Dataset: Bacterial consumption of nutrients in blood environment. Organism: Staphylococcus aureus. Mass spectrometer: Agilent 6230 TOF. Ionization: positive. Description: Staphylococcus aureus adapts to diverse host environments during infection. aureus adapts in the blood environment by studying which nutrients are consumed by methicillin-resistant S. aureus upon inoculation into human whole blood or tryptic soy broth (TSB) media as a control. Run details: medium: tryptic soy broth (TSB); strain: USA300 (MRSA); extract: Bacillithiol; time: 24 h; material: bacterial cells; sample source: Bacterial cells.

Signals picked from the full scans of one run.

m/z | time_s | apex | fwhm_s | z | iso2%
96.078 | 584 | 1.2e4 | 57 | - | -
312.119 | 584 | 8.6e3 | 63 | - | -
524.402 | 584 | 7.9e3 | 20 | - | -
444.333 | 584 | 7.1e3 | 11 | - | -
341.036 | 585 | 1.2e4 | 131 | - | -
385.167 | 585 | 7.6e3 | 18 | - | -
195.123 | 585 | 6.3e3 | 26 | - | -
1090.425 | 585 | 5.8e3 | 69 | - | -
199.120 | 586 | 4.2e4 | 53 | - | -
349.190 | 586 | 1.4e4 | 140 | - | -
299.053 | 586 | 1.3e4 | 13 | - | -
241.113 | 587 | 5.1e4 | 125 | - | -
206.134 | 587 | 3.0e4 | 23 | - | -
737.289 | 587 | 2.4e4 | 22 | 1 | 24
500.198 | 587 | 2.2e4 | 29 | - | -
148.120 | 587 | 1.6e4 | 43 | - | -
413.229 | 587 | 9.1e3 | 17 | - | -
715.309 | 587 | 8.8e3 | 25 | - | -
782.256 | 587 | 7.4e3 | 23 | 1 | -
603.114 | 587 | 6.2e3 | 68 | - | -
759.271 | 588 | 2.1e4 | 23 | 1 | -
382.183 | 588 | 1.2e4 | 8 | - | -
430.247 | 588 | 8.6e3 | 48 | - | -
674.327 | 588 | 6.3e3 | 73 | - | -
88.110 | 589 | 2.5e4 | 69 | - | -
629.298 | 589 | 1.6e4 | 74 | 1 | -
803.234 | 589 | 1.5e4 | 27 | 1 | -
142.133 | 589 | 1.2e4 | 21 | - | -
523.184 | 589 | 8.7e3 | 39 | - | -
1089.421 | 589 | 8.3e3 | 70 | - | -
802.515 | 589 | 7.4e3 | 46 | 1 | -
619.148 | 589 | 6.9e3 | 23 | - | -
136.124 | 589 | 6.8e3 | 39 | - | -
543.157 | 590 | 3.2e4 | 44 | 1 | 14
412.223 | 590 | 3.1e4 | 15 | - | -
781.252 | 590 | 1.9e4 | 24 | - | -
248.181 | 590 | 1.5e4 | 7 | - | -
186.117 | 590 | 1.4e4 | 61 | - | -
522.180 | 590 | 1.4e4 | 41 | - | -
501.194 | 590 | 1.4e4 | 28 | - | -
479.219 | 590 | 1.3e4 | 18 | - | -
311.124 | 590 | 9.0e3 | 10 | - | -
861.191 | 590 | 6.6e3 | 33 | - | -
352.206 | 591 | 4.0e4 | 14 | - | -
601.115 | 591 | 1.3e4 | 72 | - | -
144.984 | 591 | 1.2e4 | 139 | - | -
87.056 | 591 | 7.3e3 | 58 | - | -
322.191 | 591 | 7.2e3 | 40 | - | -
399.252 | 591 | 6.7e3 | 34 | - | -
761.373 | 591 | 6.6e3 | 77 | - | -
419.049 | 591 | 6.2e3 | 61 | - | -
1001.370 | 592 | 9.4e3 | 65 | - | -
331.215 | 592 | 8.2e3 | 17 | - | -
705.273 | 592 | 8.1e3 | 62 | - | -
186.158 | 592 | 6.5e3 | 10 | - | -
473.234 | 592 | 6.4e3 | 13 | - | -
454.221 | 592 | 6.2e3 | 62 | - | -
458.383 | 592 | 5.9e3 | 46 | - | -
315.152 | 593 | 1.7e4 | 14 | 1 | -
209.112 | 593 | 7.5e3 | 11 | - | -
497.238 | 593 | 7.1e3 | 48 | - | -
339.212 | 593 | 6.7e3 | 34 | - | -
397.223 | 593 | 6.1e3 | 17 | - | -
298.134 | 594 | 2.9e4 | 17 | - | -
138.099 | 594 | 1.5e4 | 21 | - | -
154.064 | 594 | 1.2e4 | 10 | - | -
356.186 | 594 | 1.1e4 | 6 | - | -
761.274 | 594 | 6.7e3 | 38 | - | -
299.141 | 594 | 6.3e3 | 9 | - | -
170.156 | 594 | 6.2e3 | 108 | - | -
146.982 | 594 | 5.9e3 | 136 | - | -
490.222 | 595 | 1.4e4 | 53 | - | -
471.225 | 595 | 1.3e4 | 16 | - | -
838.350 | 596 | 1.1e4 | 71 | - | -
794.325 | 596 | 1.1e4 | 69 | - | -
400.318 | 596 | 9.7e3 | 72 | - | -
969.423 | 596 | 7.8e3 | 75 | - | -
372.132 | 596 | 6.7e3 | 22 | - | -
522.300 | 596 | 6.2e3 | 11 | - | -
661.069 | 596 | 5.9e3 | 73 | - | -
369.251 | 597 | 1.2e4 | 69 | - | -
264.113 | 597 | 8.6e3 | 63 | - | -
750.302 | 597 | 8.4e3 | 67 | - | -
481.277 | 597 | 6.3e3 | 40 | - | -
394.236 | 597 | 5.7e3 | 14 | - | -
354.146 | 598 | 3.9e4 | 12 | 1 | -
793.322 | 599 | 2.0e4 | 70 | - | -
171.189 | 599 | 1.4e4 | 77 | - | -
360.985 | 599 | 8.4e3 | 63 | - | -
768.161 | 599 | 6.3e3 | 79 | - | -
541.248 | 600 | 1.4e4 | 67 | - | -
267.187 | 600 | 1.3e4 | 17 | - | -
299.059 | 600 | 9.2e3 | 11 | - | -
188.205 | 600 | 8.4e3 | 123 | - | -
250.183 | 600 | 7.7e3 | 38 | - | -
407.339 | 600 | 7.1e3 | 46 | - | -
318.241 | 600 | 6.4e3 | 34 | - | -
1045.397 | 601 | 9.6e3 | 70 | - | -
361.198 | 601 | 8.5e3 | 8 | - | -
203.085 | 601 | 8.0e3 | 13 | - | -
